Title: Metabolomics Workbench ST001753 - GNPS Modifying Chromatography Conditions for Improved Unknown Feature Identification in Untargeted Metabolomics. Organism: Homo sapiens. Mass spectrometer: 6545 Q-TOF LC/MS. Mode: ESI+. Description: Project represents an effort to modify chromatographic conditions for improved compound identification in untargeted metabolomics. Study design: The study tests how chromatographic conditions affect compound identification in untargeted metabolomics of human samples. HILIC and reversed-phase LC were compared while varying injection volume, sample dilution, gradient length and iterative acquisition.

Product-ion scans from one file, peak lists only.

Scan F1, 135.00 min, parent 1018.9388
176.146(5)
203.178(14)
221.223(6)
243.210(16)
257.223(12)
287.273(6)
369.313(6)
369.349(100)
370.354(66)
695.640(6)
746.797(7)
746.887(5)
1000.775(5)
1018.939(47)

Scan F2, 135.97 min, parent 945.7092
74.094(7)
88.073(30)
88.112(100)
89.115(19)
278.893(8)
362.918(4)
404.914(5)
426.203(11)
440.889(35)
535.213(19)
606.482(7)
644.848(20)
673.948(10)
945.697(35)

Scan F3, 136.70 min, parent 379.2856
64.979(58)
90.976(48)
114.063(73)
124.074(26)
127.054(24)
133.083(61)
194.090(14)
248.054(38)
289.792(47)
319.155(34)
333.128(64)
333.168(6)
346.981(27)
350.228(100)

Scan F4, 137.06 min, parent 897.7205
40.960(5)
229.179(1)
471.355(1)
518.699(4)
577.515(5)
597.472(3)
603.538(2)
610.646(1)
625.513(3)
625.546(1)
641.506(2)
682.614(1)
879.783(1)
897.719(100)

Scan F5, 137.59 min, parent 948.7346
147.114(4)
263.237(5)
301.061(4)
417.341(5)
603.533(12)
643.455(5)
676.867(7)
880.739(100)
881.751(17)

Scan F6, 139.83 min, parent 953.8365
46.066(100)
81.071(10)
200.947(5)
395.310(5)
649.492(5)
649.520(5)

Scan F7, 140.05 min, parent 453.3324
90.976(46)
187.036(100)
190.925(18)
201.865(18)
238.940(23)
262.856(22)
289.788(21)
318.792(94)
319.798(26)
323.145(17)
363.789(31)
386.172(16)
408.782(54)
453.330(16)

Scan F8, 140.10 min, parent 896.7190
135.077(9)
158.959(4)
486.862(1)
488.883(1)
556.886(2)
602.522(1)
692.855(5)
702.794(4)
718.081(1)
828.834(1)
896.717(100)

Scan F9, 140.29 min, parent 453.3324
187.036(100)
233.063(9)
265.139(9)
273.794(35)
274.799(29)
318.791(19)
319.800(6)
323.808(10)
347.799(8)
363.785(53)
379.776(21)
380.278(12)
408.786(24)
453.333(32)

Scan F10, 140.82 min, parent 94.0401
40.020(17)
53.036(5)
67.029(100)
77.039(23)
94.039(9)

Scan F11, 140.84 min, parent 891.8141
46.065(100)
47.069(7)
137.132(8)
226.950(5)
407.349(5)
756.738(5)

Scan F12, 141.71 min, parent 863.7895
71.084(13)
524.841(10)
563.503(55)
564.508(100)
565.503(11)
577.521(13)
578.520(24)
589.519(15)
590.516(27)
603.527(24)
604.541(19)
617.539(10)
705.465(15)
863.793(25)

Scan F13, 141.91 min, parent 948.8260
64.977(100)
226.953(29)
314.272(98)
404.912(72)
482.301(61)
524.830(50)
608.821(30)
608.868(59)
617.509(54)
676.875(28)
812.843(34)
880.731(59)
892.303(45)
931.746(31)

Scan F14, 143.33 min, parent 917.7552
74.095(9)
158.965(43)
200.954(20)
226.950(45)
560.671(6)
577.504(8)
578.814(9)
635.493(8)
713.767(7)
782.553(16)
782.732(11)
864.464(21)
870.605(8)
917.751(100)

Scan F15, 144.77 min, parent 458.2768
90.978(67)
99.078(100)
121.038(90)
158.962(65)
175.012(37)
195.100(41)
242.884(23)
323.845(39)
342.273(60)
362.787(50)
383.886(26)
384.803(24)
416.845(30)
425.832(56)

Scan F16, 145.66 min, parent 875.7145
226.947(35)
238.850(13)
493.887(15)
520.371(11)
574.461(24)
575.492(24)
576.503(32)
577.522(19)
577.750(12)
601.526(13)
603.914(23)
625.511(15)
735.661(13)
808.579(100)

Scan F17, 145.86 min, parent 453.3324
90.977(10)
172.864(6)
187.035(100)
230.891(11)
234.069(4)
318.788(27)
323.154(4)
363.790(26)
379.810(5)
408.778(13)
453.331(24)

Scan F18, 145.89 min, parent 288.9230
80.965(46)
90.942(8)
90.977(100)
123.115(14)
129.020(13)
150.879(9)
159.085(62)
166.866(32)
168.922(25)
172.853(27)
178.869(12)
212.912(36)
258.159(20)
271.033(14)

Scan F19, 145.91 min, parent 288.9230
66.950(10)
69.069(15)
88.980(6)
90.977(100)
112.972(11)
114.985(6)
116.071(7)
120.883(8)
122.884(15)
149.095(18)
166.870(23)
173.859(9)
182.906(27)
228.228(17)

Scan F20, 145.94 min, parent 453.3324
64.978(18)
69.033(12)
74.098(16)
90.976(21)
187.036(100)
289.789(19)
299.821(14)
313.842(18)
318.791(85)
321.806(11)
363.786(62)
379.784(13)
408.785(39)
453.329(38)

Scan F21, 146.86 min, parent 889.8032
226.949(29)
263.235(23)
287.234(28)
414.867(25)
576.501(29)
589.517(58)
590.520(100)
591.527(56)
592.535(83)
601.517(38)
602.519(87)
604.540(34)
616.536(45)
889.796(62)

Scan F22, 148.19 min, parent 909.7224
64.978(10)
74.096(11)
226.948(13)
259.245(6)
283.009(6)
323.266(5)
438.323(10)
458.923(4)
492.879(3)
552.508(12)
818.217(4)
868.925(3)
901.911(3)
909.735(100)

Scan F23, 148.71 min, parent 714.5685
166.087(19)
240.938(49)
267.923(100)
288.919(29)
303.219(46)
508.857(18)

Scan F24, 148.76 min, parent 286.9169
43.054(6)
55.053(8)
58.074(10)
71.084(6)
82.956(11)
95.084(10)
114.971(10)
164.871(100)
166.882(8)
180.866(7)
180.905(14)
182.882(13)
194.884(5)
210.913(5)

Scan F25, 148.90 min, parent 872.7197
200.949(6)
225.097(23)
226.945(9)
336.922(8)
362.932(9)
434.129(4)
554.840(5)
599.496(5)
771.793(6)
804.544(57)
805.554(16)
837.024(8)
848.716(6)
872.715(100)

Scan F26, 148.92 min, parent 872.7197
146.975(3)
226.941(12)
292.958(4)
299.139(6)
404.907(8)
532.835(8)
544.868(5)
635.528(7)
745.453(9)
745.501(6)
804.550(21)
805.553(9)
839.009(6)
872.714(100)

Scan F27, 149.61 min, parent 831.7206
151.074(8)
158.965(5)
219.137(8)
226.952(6)
299.132(6)
400.368(11)
401.366(3)
402.384(5)
415.353(42)
416.361(11)
465.898(4)
550.841(3)
625.522(5)
831.715(100)

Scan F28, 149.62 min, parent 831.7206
204.842(12)
227.127(7)
400.373(16)
401.369(12)
415.352(42)
416.359(7)
431.354(9)
432.352(7)
483.332(10)
565.420(8)
718.846(7)
782.019(7)
800.202(7)
831.715(100)

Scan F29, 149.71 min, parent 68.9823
42.034(100)
54.034(26)

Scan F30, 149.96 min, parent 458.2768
57.070(39)
64.976(25)
90.978(56)
95.084(22)
120.087(24)
121.052(100)
145.004(23)
169.049(40)
175.034(46)
250.911(29)
322.950(21)
381.869(39)
389.967(28)
409.083(21)

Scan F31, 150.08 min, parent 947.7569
87.100(28)
88.110(96)
90.090(88)
226.953(49)
401.722(100)
414.860(49)
420.881(45)
430.911(31)
607.749(40)
703.023(22)
802.511(41)
845.566(26)
883.575(62)
914.970(32)

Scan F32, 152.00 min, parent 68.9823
68.563(11)
69.008(55)
69.045(100)
69.221(3)

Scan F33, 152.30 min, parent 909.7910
46.066(100)
67.051(39)
226.945(63)
278.893(23)
363.925(60)
430.915(36)
501.783(52)
627.236(28)
627.678(36)
629.495(23)
649.509(55)
777.786(88)
895.620(23)
909.794(41)

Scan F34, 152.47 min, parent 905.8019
46.066(100)
47.070(7)

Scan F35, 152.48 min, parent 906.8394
46.065(100)
47.069(25)
226.949(8)
362.924(7)
577.514(10)
579.529(5)
605.550(19)
607.564(13)
634.812(6)
634.878(9)
702.864(8)
754.950(6)
770.857(7)
838.963(10)

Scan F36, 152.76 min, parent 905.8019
46.065(100)
47.068(6)

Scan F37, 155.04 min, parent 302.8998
44.051(60)
55.934(49)
58.960(69)
85.027(56)
95.049(86)
114.985(51)
122.950(48)
156.889(100)
158.977(67)
188.916(78)
198.896(71)
226.895(64)
240.871(85)
285.160(74)

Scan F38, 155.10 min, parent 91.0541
44.964(24)
45.981(9)
55.933(14)
57.935(25)
62.983(60)
63.022(7)
65.039(100)
72.931(19)
73.936(51)
73.952(17)
74.937(17)
81.938(28)
82.941(5)
91.053(96)

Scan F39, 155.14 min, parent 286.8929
51.940(8)
96.938(5)
155.858(8)
164.872(100)
168.867(16)
171.860(13)
172.861(34)
178.885(5)
180.867(13)
184.859(18)
189.865(7)
210.916(7)
212.894(6)
246.864(7)

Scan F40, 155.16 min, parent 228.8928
51.939(11)
72.938(51)
84.960(100)
110.905(23)
124.954(11)
139.985(21)
154.890(31)
155.857(7)
164.926(8)
166.917(9)
172.861(10)
187.072(14)
188.861(8)
197.004(7)

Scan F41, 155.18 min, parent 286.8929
57.935(9)
84.958(12)
127.872(14)
164.872(100)
168.866(11)
171.863(30)
172.861(27)
180.865(12)
184.860(12)
189.866(11)
201.862(13)
242.850(9)
245.864(13)
254.863(9)

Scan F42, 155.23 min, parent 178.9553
62.929(21)
64.998(26)
68.982(100)
75.002(48)
80.994(27)
81.071(20)
84.960(48)
92.992(43)
95.009(27)
130.955(25)
132.905(36)
134.912(29)
146.861(21)
149.901(19)

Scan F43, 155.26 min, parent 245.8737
51.940(13)
84.958(34)
112.878(11)
125.884(10)
127.876(57)
128.872(49)
143.856(13)
154.891(19)
155.873(12)
155.899(34)
156.867(40)
169.871(10)
171.863(100)
172.861(93)

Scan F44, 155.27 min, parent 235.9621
51.941(4)
56.943(8)
84.960(100)
95.973(4)
100.934(6)
160.900(20)
162.832(11)
194.935(8)
204.888(8)

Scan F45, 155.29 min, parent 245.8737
68.982(6)
81.070(8)
84.959(11)
99.934(18)
112.878(7)
117.957(10)
127.875(25)
128.873(42)
142.922(6)
155.870(7)
155.897(27)
156.867(17)
171.863(57)
172.861(100)

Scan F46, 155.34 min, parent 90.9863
45.980(22)
46.989(8)
60.986(8)
62.929(9)
62.983(100)
65.040(13)
72.938(12)
73.934(7)

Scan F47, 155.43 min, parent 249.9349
51.941(8)
55.935(37)
111.869(17)
129.880(100)
144.864(7)
155.876(7)
172.860(8)
173.869(37)
173.933(9)
177.934(6)
188.905(22)
204.834(7)
208.911(6)
217.857(7)

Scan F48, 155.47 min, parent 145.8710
55.935(16)
57.935(100)
59.931(23)
60.938(15)
67.935(16)
71.930(7)
72.936(11)
73.937(4)
74.954(4)
79.947(5)
85.933(9)
91.053(6)
100.956(34)

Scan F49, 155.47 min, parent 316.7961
55.934(27)
84.960(28)
170.865(24)
190.868(32)
200.820(34)
216.870(37)
226.799(26)
227.787(40)
242.792(39)
242.809(30)
244.811(100)
256.259(29)
258.299(22)
272.803(50)

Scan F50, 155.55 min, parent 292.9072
58.960(21)
84.960(60)
131.949(29)
157.874(49)
170.865(38)
172.860(33)
201.864(100)
202.872(21)
218.812(24)
218.865(53)
220.860(45)
229.833(27)
231.847(22)
232.808(24)

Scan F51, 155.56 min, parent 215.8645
53.940(55)
55.935(44)
57.936(26)
70.067(28)
85.946(25)
100.932(62)
101.941(34)
109.875(50)
125.869(100)
127.883(64)
140.913(42)
141.913(77)
152.949(35)
155.858(44)

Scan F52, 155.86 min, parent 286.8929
84.960(9)
125.882(8)
164.872(10)
169.874(12)
171.865(33)
172.861(100)
189.863(12)
196.846(7)
201.872(11)
202.871(11)
213.863(12)
227.784(9)
240.799(6)
268.873(11)

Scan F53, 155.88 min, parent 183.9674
55.935(94)
56.943(47)
72.936(17)
82.956(31)
109.969(41)
111.968(25)
112.969(45)
114.969(15)
121.969(31)
123.877(15)
133.911(100)
137.964(41)
140.893(24)
151.861(14)

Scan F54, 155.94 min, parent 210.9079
55.018(29)
56.943(96)
62.929(13)
100.933(100)
118.916(19)
136.909(51)
143.857(55)
144.916(11)
147.868(20)
151.900(52)
162.907(68)
182.979(11)
190.910(11)
192.931(19)

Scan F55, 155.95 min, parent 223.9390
55.935(33)
72.938(23)
97.970(100)
113.963(71)
129.918(25)
131.867(19)
139.963(25)
143.857(30)
162.905(61)
164.953(22)
173.839(40)
178.016(24)
182.911(21)
183.853(25)

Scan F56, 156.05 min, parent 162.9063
44.051(34)
55.935(71)
58.960(41)
61.928(100)
63.023(20)
74.088(29)
74.932(34)
81.072(35)
85.028(19)
99.940(25)
102.955(60)
107.087(37)
118.927(27)
134.908(40)

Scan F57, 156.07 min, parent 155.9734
55.935(28)
55.945(23)
56.943(58)
57.935(69)
65.038(38)
70.941(22)
70.958(99)
72.937(100)
82.944(37)
83.930(24)
98.962(31)
100.076(24)
110.964(22)
114.929(29)

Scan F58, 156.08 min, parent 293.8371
51.941(54)
101.939(43)
132.952(32)
172.862(100)
190.856(50)
204.831(37)
205.830(33)
210.808(39)
219.860(37)
220.865(30)
233.809(42)
247.293(41)
249.820(37)
262.782(59)

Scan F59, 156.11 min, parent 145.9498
55.935(32)
56.942(6)
57.935(100)
59.930(12)
60.938(9)
67.935(8)
71.930(10)
72.938(47)
73.938(9)
85.936(7)
100.956(15)

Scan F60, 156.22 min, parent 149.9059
55.935(32)
59.930(22)
61.928(63)
63.927(30)
66.034(17)
85.946(21)
93.057(33)
93.931(52)
94.034(21)
100.930(31)
104.955(26)
106.004(32)
108.086(30)
132.903(100)

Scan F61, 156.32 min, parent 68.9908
53.939(31)
55.935(38)
62.483(100)
62.507(6)

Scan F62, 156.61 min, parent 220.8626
55.934(50)
72.936(30)
100.930(37)
114.879(46)
121.050(88)
128.868(28)
130.868(100)
132.883(38)
143.861(33)
144.862(26)
146.857(29)
161.911(30)
174.860(33)
176.984(93)

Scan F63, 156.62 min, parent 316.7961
115.958(19)
172.862(23)
182.813(17)
198.809(27)
200.823(18)
216.870(31)
218.863(30)
226.802(60)
228.812(19)
236.835(30)
244.813(100)
257.885(18)
266.788(18)
272.805(92)

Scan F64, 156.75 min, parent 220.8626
56.942(42)
72.939(33)
100.932(76)
105.071(59)
114.876(47)
115.867(31)
121.050(55)
128.870(51)
130.873(39)
132.882(100)
144.866(52)
144.913(46)
172.860(60)
176.985(57)

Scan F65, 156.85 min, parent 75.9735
53.939(7)
55.945(100)
56.048(10)
58.933(42)
58.942(13)
60.480(24)
74.013(31)

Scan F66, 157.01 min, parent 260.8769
55.935(14)
56.942(12)
72.937(21)
109.875(11)
113.869(26)
117.959(33)
126.876(100)
131.880(23)
144.867(12)
170.865(65)
172.860(34)
175.871(11)
176.014(13)
215.783(15)

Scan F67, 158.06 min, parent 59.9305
42.035(11)
43.019(12)
44.051(100)
45.058(17)
59.931(42)

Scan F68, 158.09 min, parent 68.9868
42.034(92)
49.986(18)
51.023(76)
53.939(47)
54.034(20)
55.935(100)

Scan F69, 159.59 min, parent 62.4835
45.017(100)

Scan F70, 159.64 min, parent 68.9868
40.987(42)
40.995(100)
41.118(29)
42.035(57)
50.213(16)
55.934(19)

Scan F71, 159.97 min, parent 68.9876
55.934(100)
68.990(4)

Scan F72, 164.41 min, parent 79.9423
51.023(32)
51.986(51)
53.038(100)
53.277(5)
60.974(26)
61.972(12)
77.038(13)

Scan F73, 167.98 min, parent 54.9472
40.496(34)
54.947(100)

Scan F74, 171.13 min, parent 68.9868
40.494(46)
40.516(6)
42.035(100)
65.965(46)

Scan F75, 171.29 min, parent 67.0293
40.019(57)
41.040(54)
42.035(15)
49.988(74)
67.029(100)

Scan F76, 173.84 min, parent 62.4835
44.013(100)
45.016(88)
45.036(5)

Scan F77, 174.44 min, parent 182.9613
52.948(16)
62.982(53)
67.934(27)
71.954(29)
85.942(14)
93.974(76)
96.937(97)
97.946(100)
97.967(22)
121.964(15)
124.073(27)
137.964(8)
138.963(20)
165.020(31)

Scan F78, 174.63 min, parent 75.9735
43.955(26)
46.038(11)
48.479(17)
51.986(100)

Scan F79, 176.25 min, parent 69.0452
41.002(25)
42.034(16)
69.045(100)

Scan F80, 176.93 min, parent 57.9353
41.039(3)
42.034(43)
44.050(2)
56.050(8)
57.935(100)

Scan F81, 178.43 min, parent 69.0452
40.494(27)
41.037(9)
41.150(6)
42.034(100)
54.036(15)
55.932(8)
65.964(24)
69.046(76)

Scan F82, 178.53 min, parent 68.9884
41.016(26)
41.038(9)
42.035(100)
42.264(30)
62.961(11)
65.964(47)

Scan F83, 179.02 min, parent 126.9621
53.940(96)
54.948(35)
55.935(27)
57.936(100)
67.936(81)
68.935(21)
70.931(55)
70.941(53)
70.953(25)
82.940(36)
84.960(22)
94.963(30)
98.959(40)
100.954(31)
